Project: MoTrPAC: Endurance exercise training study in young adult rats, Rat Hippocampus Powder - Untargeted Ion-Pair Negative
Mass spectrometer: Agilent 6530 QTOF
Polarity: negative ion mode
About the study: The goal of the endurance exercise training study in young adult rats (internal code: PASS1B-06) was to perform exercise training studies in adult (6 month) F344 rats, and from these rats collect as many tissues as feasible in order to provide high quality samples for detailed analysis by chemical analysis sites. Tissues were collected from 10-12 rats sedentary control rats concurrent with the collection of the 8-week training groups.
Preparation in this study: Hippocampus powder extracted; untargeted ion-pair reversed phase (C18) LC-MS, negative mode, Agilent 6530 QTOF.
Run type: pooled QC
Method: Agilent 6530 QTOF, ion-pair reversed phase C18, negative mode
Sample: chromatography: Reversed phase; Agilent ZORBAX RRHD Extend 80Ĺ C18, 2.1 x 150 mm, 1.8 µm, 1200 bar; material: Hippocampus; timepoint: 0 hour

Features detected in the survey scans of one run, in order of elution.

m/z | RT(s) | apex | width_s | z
719.052 | 806 | 1.3e3 | 18 | -
458.239 | 806 | 1.1e3 | 7 | -
893.061 | 806 | 1.1e3 | 29 | -
627.042 | 806 | 1.0e3 | 10 | -
724.041 | 806 | 9.0e2 | 5 | -
788.062 | 806 | 8.9e2 | 9 | -
660.035 | 806 | 8.5e2 | 15 | -
678.035 | 806 | 8.5e2 | 6 | -
796.065 | 806 | 8.4e2 | 11 | -
666.032 | 806 | 8.2e2 | 7 | -
597.030 | 806 | 8.0e2 | 9 | -
991.061 | 806 | 7.0e2 | 7 | -
694.052 | 806 | 6.9e2 | 8 | -
993.049 | 806 | 6.2e2 | 7 | -
763.045 | 807 | 1.6e3 | 5 | -
813.055 | 807 | 1.5e3 | 12 | -
665.043 | 807 | 1.3e3 | 11 | -
879.060 | 807 | 1.2e3 | 6 | 1
939.055 | 807 | 1.1e3 | 12 | -
659.033 | 807 | 1.1e3 | 8 | -
760.052 | 807 | 1.0e3 | 7 | -
975.060 | 807 | 1.0e3 | 15 | -
947.049 | 807 | 9.9e2 | 9 | -
636.067 | 807 | 9.7e2 | 6 | -
864.043 | 807 | 9.7e2 | 10 | -
706.042 | 807 | 9.0e2 | 10 | -
822.052 | 807 | 9.0e2 | 8 | -
728.029 | 807 | 8.7e2 | 17 | -
652.029 | 807 | 7.8e2 | 17 | -
587.024 | 807 | 7.7e2 | 14 | -
716.046 | 807 | 7.1e2 | 8 | -
993.070 | 807 | 6.6e2 | 11 | -
594.032 | 807 | 6.5e2 | 9 | -
540.317 | 807 | 6.2e2 | 10 | -
733.038 | 808 | 1.9e3 | 41 | 1
779.047 | 808 | 1.8e3 | 22 | -
807.046 | 808 | 1.7e3 | 32 | -
843.055 | 808 | 1.7e3 | 39 | -
791.035 | 808 | 1.6e3 | 6 | -
737.049 | 808 | 1.5e3 | 22 | -
783.056 | 808 | 1.5e3 | 6 | -
765.032 | 808 | 1.5e3 | 15 | -
853.044 | 808 | 1.5e3 | 5 | -
669.028 | 808 | 1.5e3 | 38 | -
851.041 | 808 | 1.4e3 | 10 | -
834.060 | 808 | 1.4e3 | 9 | -
703.033 | 808 | 1.4e3 | 6 | -
743.052 | 808 | 1.4e3 | 7 | 1
887.055 | 808 | 1.4e3 | 48 | 1
767.062 | 808 | 1.3e3 | 10 | -
661.027 | 808 | 1.2e3 | 22 | -
639.023 | 808 | 1.2e3 | 19 | -
551.031 | 808 | 9.6e2 | 56 | -
947.066 | 808 | 9.4e2 | 24 | -
643.050 | 808 | 9.4e2 | 7 | -
688.038 | 808 | 9.1e2 | 8 | -
653.039 | 808 | 9.1e2 | 26 | -
601.022 | 808 | 8.5e2 | 16 | -
593.025 | 808 | 8.4e2 | 11 | -
599.028 | 808 | 7.9e2 | 16 | -
997.039 | 808 | 7.7e2 | 15 | -
680.041 | 808 | 7.7e2 | 13 | -
664.044 | 808 | 7.6e2 | 10 | -
896.085 | 808 | 6.5e2 | 12 | -
767.048 | 809 | 2.0e3 | 37 | -
829.057 | 809 | 1.9e3 | 27 | -
791.045 | 809 | 1.8e3 | 21 | -
689.038 | 809 | 1.7e3 | 11 | -
789.044 | 809 | 1.7e3 | 16 | -
753.053 | 809 | 1.7e3 | 9 | -
759.034 | 809 | 1.6e3 | 9 | -
725.040 | 809 | 1.6e3 | 21 | -
859.050 | 809 | 1.6e3 | 21 | -
865.063 | 809 | 1.6e3 | 25 | 1
919.057 | 809 | 1.5e3 | 23 | -
831.055 | 809 | 1.4e3 | 8 | -
713.031 | 809 | 1.4e3 | 19 | -
873.046 | 809 | 1.4e3 | 18 | -
877.055 | 809 | 1.3e3 | 8 | -
762.036 | 809 | 1.2e3 | 6 | -
641.033 | 809 | 1.1e3 | 28 | -
943.060 | 809 | 1.1e3 | 20 | -
710.035 | 809 | 1.1e3 | 11 | -
906.064 | 809 | 1.0e3 | 7 | -
225.927 | 809 | 9.9e2 | 16 | -
788.042 | 809 | 9.9e2 | 20 | -
696.039 | 809 | 9.8e2 | 12 | -
601.035 | 809 | 9.5e2 | 15 | -
876.067 | 809 | 9.2e2 | 14 | -
772.036 | 809 | 8.9e2 | 13 | -
969.056 | 809 | 8.8e2 | 20 | -
870.068 | 809 | 8.7e2 | 14 | -
904.089 | 809 | 8.4e2 | 10 | -
607.037 | 809 | 7.9e2 | 10 | -
628.038 | 809 | 7.5e2 | 14 | -
698.047 | 809 | 7.4e2 | 10 | -
686.048 | 809 | 7.4e2 | 28 | -
959.051 | 809 | 7.0e2 | 13 | -
841.045 | 810 | 1.9e3 | 34 | -
747.041 | 810 | 1.8e3 | 46 | -
